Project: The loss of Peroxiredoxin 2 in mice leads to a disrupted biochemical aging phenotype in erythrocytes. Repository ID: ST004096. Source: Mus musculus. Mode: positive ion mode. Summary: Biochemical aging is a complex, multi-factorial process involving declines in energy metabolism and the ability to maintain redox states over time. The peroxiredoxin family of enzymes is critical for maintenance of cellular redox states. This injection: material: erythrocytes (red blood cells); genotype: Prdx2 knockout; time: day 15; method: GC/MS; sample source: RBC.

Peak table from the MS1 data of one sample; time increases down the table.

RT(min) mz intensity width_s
5.52 176.0 6.0e4 2
5.52 102.1 9.0e4 1
5.54 205.8 8.7e4 3
5.54 130.6 6.5e4 1
5.54 392.1 8.8e4 2
5.55 220.3 2.2e5 1
5.55 206.2 1.5e5 1
5.55 71.1 1.1e5 2
5.55 282.2 5.9e4 2
5.56 227.2 2.1e5 1
5.56 100.1 2.0e5 1
5.56 189.1 1.9e5 2
5.56 191.1 1.8e5 2
5.56 208.1 1.7e5 4
5.56 249.1 1.6e5 1
5.56 168.2 1.6e5 1
5.56 250.1 1.3e5 1
5.56 209.1 1.2e5 3
5.56 336.3 1.1e5 1
5.56 190.2 9.7e4 1
5.56 252.3 9.7e4 1
5.56 59.2 9.0e4 3
5.56 193.1 8.7e4 2
5.56 216.4 7.9e4 1
5.56 145.2 7.3e4 1
5.56 86.2 7.2e4 1
5.56 171.9 6.6e4 1
5.56 283.2 6.5e4 1
5.56 133.0 1.6e5 2
5.56 131.1 9.4e4 1
5.56 218.8 8.5e4 1
5.56 251.2 8.4e4 1
5.56 151.1 7.5e4 1
5.56 216.1 6.4e4 1
5.56 114.3 5.9e4 1
5.58 148.4 1.2e5 2
5.61 119.0 5.9e4 3
5.62 198.3 1.8e5 2
5.62 76.1 1.2e5 3
5.62 190.1 8.7e4 1
5.62 120.0 7.9e4 2
5.63 243.1 2.2e5 1
5.63 131.0 2.2e5 2
5.63 133.0 2.1e5 2
5.63 152.1 1.8e5 1
5.63 71.3 1.7e5 1
5.63 177.1 1.5e5 1
5.63 145.5 1.5e5 2
5.63 266.2 1.4e5 2
5.63 58.1 1.3e5 1
5.63 168.2 1.1e5 1
5.63 158.1 1.1e5 1
5.63 134.1 9.6e4 2
5.63 267.2 8.3e4 1
5.63 242.2 8.3e4 1
5.63 179.1 8.0e4 1
5.63 153.3 7.4e4 2
5.63 96.2 7.4e4 5
5.63 178.1 7.3e4 1
5.63 65.9 7.2e4 3
5.63 189.1 6.7e4 2
5.63 150.1 2.2e5 1
5.63 59.1 1.7e5 1
5.63 221.2 1.7e5 2
5.63 99.4 1.3e5 2
5.63 117.1 9.6e4 1
5.63 222.3 9.2e4 1
5.63 135.0 8.6e4 2
5.63 79.1 7.5e4 1
5.63 144.3 7.1e4 2
5.63 102.1 7.1e4 1
5.63 87.1 7.0e4 2
5.63 205.1 6.5e4 3
5.63 223.2 6.0e4 2
5.64 76.4 2.1e5 2
5.64 70.2 8.0e4 2
5.64 56.0 7.0e4 3
5.64 78.0 6.9e4 2
5.64 68.6 6.7e4 2
5.64 143.2 5.8e4 1
5.64 206.6 2.0e5 2
5.65 170.2 6.3e4 2
5.69 393.1 7.2e4 1
5.69 56.9 6.5e4 1
5.69 208.2 1.5e5 5
5.69 56.1 7.9e4 2
5.69 98.3 5.8e4 1
5.69 72.1 2.6e5 2
5.69 146.5 1.8e5 1
5.69 193.1 7.9e4 2
5.69 99.0 6.7e4 1
5.71 86.1 1.2e5 1
5.72 144.3 8.3e4 1
5.72 192.9 6.0e4 5
5.72 205.4 6.0e4 2
5.74 202.3 1.2e5 1
5.74 174.1 1.0e5 1
5.74 59.1 7.0e4 2
5.74 217.3 6.9e4 1
5.74 158.2 6.8e4 2
5.74 57.0 5.8e4 2
5.75 146.0 7.4e4 1
5.75 76.0 8.7e4 3
5.75 221.1 7.1e4 2
5.75 71.9 1.4e5 1
5.76 96.0 9.3e4 1
5.77 131.0 5.7e4 7
5.78 281.1 1.4e5 5
5.79 209.0 9.7e4 2
5.79 210.1 7.9e4 1
5.79 133.1 1.4e5 2
5.79 74.0 1.1e5 2
5.79 146.0 8.6e4 2
5.79 255.1 6.2e4 1
5.80 206.2 6.0e4 2
5.81 175.2 1.8e5 1
5.81 252.8 6.9e4 2
5.82 173.4 1.0e5 2
5.82 71.5 7.0e4 2
5.82 156.2 5.8e4 2
5.83 188.3 9.7e4 3
5.83 120.1 7.0e4 1
5.83 191.2 1.4e5 1
5.85 221.2 6.1e4 1
5.85 209.1 7.9e4 3
5.86 146.2 1.0e5 4
5.86 191.4 9.6e4 2
5.88 206.4 1.0e5 2
5.90 68.7 7.6e4 1
5.90 206.7 1.9e5 1
5.90 120.1 9.7e4 1
5.92 96.1 7.4e4 1
5.92 189.3 6.8e4 2
5.92 72.3 1.1e5 2
5.92 133.1 1.1e5 1
5.92 69.2 7.9e4 3
5.92 283.2 5.7e4 1
5.94 205.2 7.3e4 2
5.94 71.9 9.3e4 4
5.95 146.1 5.9e4 1
5.97 76.1 1.1e5 3
5.98 190.2 1.4e5 1
5.98 188.0 1.3e5 3
5.98 145.2 1.2e5 2
5.98 69.0 1.2e5 5
5.98 130.1 9.6e4 2
5.98 64.0 7.5e4 2
5.98 172.1 7.3e4 2
5.98 133.3 7.0e4 2
5.99 66.1 1.0e5 2
5.99 87.1 9.3e4 1
5.99 173.1 6.6e4 1
5.99 78.0 6.2e4 2
5.99 148.1 2.1e5 3
5.99 74.0 2.0e5 2
5.99 132.6 7.7e4 2
5.99 100.1 7.3e4 2
5.99 99.2 6.6e4 2
5.99 171.0 2.2e5 2
6.00 206.5 1.5e5 3
6.00 131.1 7.2e4 2
6.00 96.2 6.3e4 3
6.02 149.2 9.4e4 4
6.03 59.1 8.4e4 1
6.03 193.1 7.8e4 2
6.03 177.1 5.7e4 1
6.04 192.2 2.6e5 1
6.04 179.1 8.9e4 2
6.04 69.2 8.7e4 3
6.04 163.2 8.3e4 1
6.04 173.1 6.7e4 1
6.04 105.0 6.7e4 1
6.04 66.2 6.0e4 1
6.04 120.0 6.0e4 1
6.04 70.1 5.9e4 2
6.04 191.1 1.4e5 3
6.04 133.0 7.2e4 2
6.05 95.7 7.1e4 3
6.06 96.1 6.2e4 3
6.07 205.8 6.0e4 1
6.07 146.6 1.1e5 3
6.07 71.7 7.2e4 3
6.09 133.3 7.1e4 1
6.09 267.1 6.9e4 2
6.09 145.6 6.2e4 2
6.10 190.5 6.9e4 2
6.13 206.3 1.3e5 3
6.13 100.1 2.4e5 2
6.13 128.1 1.9e5 5
6.14 143.3 1.0e5 2
6.14 171.2 9.5e4 2
6.14 128.9 6.1e4 1
6.14 196.3 6.2e4 2
6.18 286.9 1.1e5 1
6.18 142.9 1.0e5 2
6.18 292.1 2.6e5 1
6.18 291.4 2.4e5 1
6.18 279.6 2.4e5 1
6.18 114.2 2.2e5 2
6.18 101.1 1.4e5 2
6.18 252.1 1.2e5 1
6.18 271.0 1.2e5 1
6.18 278.8 1.2e5 1
6.18 84.1 1.1e5 1
6.18 187.2 8.6e4 3
6.18 67.0 6.2e4 2
6.18 277.2 6.1e4 1
6.19 150.0 2.5e5 1
6.19 85.1 2.4e5 2
6.19 178.0 2.4e5 1
6.19 176.1 2.4e5 1
6.19 56.2 2.4e5 1
6.19 268.1 2.3e5 1
6.19 129.0 2.3e5 1
6.19 144.4 2.1e5 2
6.19 166.0 2.1e5 1
6.19 161.2 1.9e5 1
6.19 105.9 1.8e5 1
6.19 113.0 1.8e5 1
6.19 290.1 1.7e5 2
6.19 203.3 1.7e5 1
6.19 114.1 1.7e5 2
6.19 219.9 1.6e5 1
6.19 309.4 1.5e5 1
6.19 287.4 1.2e5 1
6.19 289.1 1.2e5 2
6.19 239.2 1.2e5 1
6.19 186.8 1.1e5 1
6.19 266.1 1.1e5 1
6.19 88.1 1.0e5 1
6.19 288.2 9.7e4 1
6.19 109.0 9.6e4 1
6.19 308.7 8.0e4 1
6.19 307.1 7.3e4 1
6.19 64.2 7.1e4 1
6.19 238.4 6.9e4 1
6.19 83.1 6.6e4 1
6.19 79.8 6.6e4 1
6.19 52.0 6.4e4 1
6.19 158.6 6.3e4 2
6.19 373.1 5.7e4 1
6.19 79.0 2.4e5 1
6.19 121.9 2.3e5 1
6.19 164.0 1.7e5 1
6.19 310.3 1.6e5 1
6.19 254.0 1.5e5 2
6.19 202.5 1.4e5 1
6.19 63.0 1.3e5 1
6.19 113.3 1.2e5 2
6.19 86.2 1.1e5 2
6.19 66.0 1.1e5 1
6.19 126.1 1.1e5 1
6.19 96.2 9.9e4 2
6.19 51.1 9.7e4 1
6.19 218.9 9.7e4 1
6.19 201.6 8.1e4 1
6.19 125.3 7.9e4 2
6.19 62.0 7.9e4 1
6.19 112.4 7.1e4 2
6.19 265.1 6.5e4 1
6.20 158.1 9.9e4 2
6.20 218.1 8.8e4 2
6.21 127.6 1.2e5 2
6.21 128.4 9.2e4 2
6.21 69.0 1.8e5 5
6.21 171.2 8.5e4 3
6.22 86.1 1.1e5 1
6.22 142.4 8.6e4 2
6.22 159.1 7.8e4 4
6.22 98.1 7.6e4 2
6.23 127.1 1.4e5 2
6.23 114.5 6.6e4 2
6.25 206.6 1.3e5 3
6.26 76.6 1.6e5 3
6.26 192.9 8.1e4 2
6.27 119.2 6.1e4 1
6.28 205.3 6.2e4 2
6.29 299.3 2.3e5 3
6.29 193.2 6.3e4 2
6.29 56.1 6.2e4 3
6.30 192.2 1.1e5 4
6.31 68.8 9.2e4 2
6.32 66.1 8.7e4 2
6.32 149.8 7.6e4 1
6.33 193.0 7.0e4 3
6.33 298.6 6.9e4 2
6.33 300.2 6.0e4 2
6.34 146.4 7.7e4 2
6.35 280.7 7.1e4 3
6.35 93.2 5.8e4 1
6.35 120.0 6.3e4 3
6.36 300.1 7.8e4 1
6.36 96.1 6.4e4 3
6.37 51.1 5.9e4 1
6.37 206.2 9.4e4 2
6.38 192.1 1.1e5 4
6.40 170.1 5.8e4 2
6.40 431.2 5.7e4 2
6.40 316.1 2.1e5 1
6.40 151.1 1.4e5 1
6.40 267.2 6.6e4 3
6.40 251.1 5.7e4 1
6.41 148.1 1.3e5 1
6.41 193.1 8.9e4 1
6.41 221.2 7.7e4 1
6.41 134.3 5.9e4 1
6.43 216.2 6.0e4 1
6.43 221.2 8.6e4 1
6.43 131.0 6.4e4 3
6.43 68.4 6.2e4 2
6.44 149.2 7.8e4 3
6.44 193.1 7.5e4 2
6.45 327.0 1.2e5 1
6.45 146.1 7.5e4 1
6.45 71.5 6.4e4 4
6.45 95.0 6.1e4 1
6.45 112.1 2.0e5 1
6.45 206.4 1.3e5 1
6.45 326.1 1.2e5 1
6.45 340.0 1.2e5 1
6.45 209.1 1.0e5 4
6.45 224.3 9.2e4 2
6.45 59.1 7.8e4 2
6.46 56.0 1.2e5 2
6.46 191.1 1.1e5 4
6.46 133.1 9.6e4 4
6.46 98.1 9.1e4 2
6.46 223.3 6.0e4 1
6.46 50.8 5.8e4 3
6.46 281.2 1.2e5 3
6.47 282.1 8.2e4 1
6.47 96.3 7.0e4 2
6.48 71.1 6.5e4 2
6.48 66.1 7.6e4 2
6.48 174.1 1.9e5 1
6.48 176.2 6.0e4 2
6.49 132.8 9.1e4 3
6.49 78.1 6.2e4 1
6.51 120.1 6.1e4 1
6.53 205.2 5.9e4 1
6.54 146.4 8.2e4 2
6.54 145.5 6.3e4 1
6.56 281.3 9.0e4 1
6.56 299.2 9.5e4 6
6.57 206.3 8.3e4 3
6.57 120.2 6.1e4 2
6.57 115.1 6.0e4 1
6.58 191.0 1.2e5 2
6.58 206.0 7.2e4 2
6.58 341.2 6.0e4 1
6.58 148.4 9.5e4 1
6.59 193.1 7.8e4 1
6.60 69.1 1.0e5 8
6.60 71.9 9.5e4 5
6.60 188.2 7.9e4 4
6.60 96.1 7.3e4 2
6.60 192.2 1.1e5 1
6.63 281.2 2.0e5 2
6.64 282.0 7.4e4 1
6.65 72.3 1.4e5 3
6.65 149.1 7.3e4 2
6.65 66.3 6.8e4 1
6.67 206.5 8.5e4 1
6.70 206.1 9.1e4 1
6.73 66.2 6.1e4 4
6.74 283.1 8.7e4 1
6.74 188.2 8.3e4 1
6.74 410.3 1.3e5 2
6.74 280.2 9.3e4 1
6.74 211.1 7.3e4 2
6.74 187.3 6.7e4 1
6.74 131.1 6.7e4 2
6.74 115.2 5.8e4 1
6.75 72.1 2.1e5 3
6.75 281.2 1.6e5 3
6.75 186.1 1.4e5 1
6.75 225.1 1.3e5 1
6.75 229.0 1.1e5 1
6.75 191.1 1.0e5 4
6.75 265.1 9.1e4 2
6.75 221.2 9.0e4 3
6.75 192.1 8.9e4 3
6.75 412.4 8.3e4 1
6.75 249.1 7.9e4 1
6.75 151.3 7.3e4 1
6.75 205.1 7.1e4 5
6.75 204.6 7.1e4 3
6.75 206.0 1.3e5 2
6.75 120.1 6.3e4 2
6.75 145.3 6.0e4 3
6.75 146.6 1.5e5 2
6.75 190.7 1.1e5 2
6.75 76.1 8.2e4 3
6.75 205.5 8.1e4 2
6.75 146.0 6.9e4 2
6.76 193.0 7.7e4 2
6.76 99.9 7.0e4 2
6.76 209.1 2.1e5 3
6.76 299.2 2.0e5 1
6.76 279.1 1.4e5 1
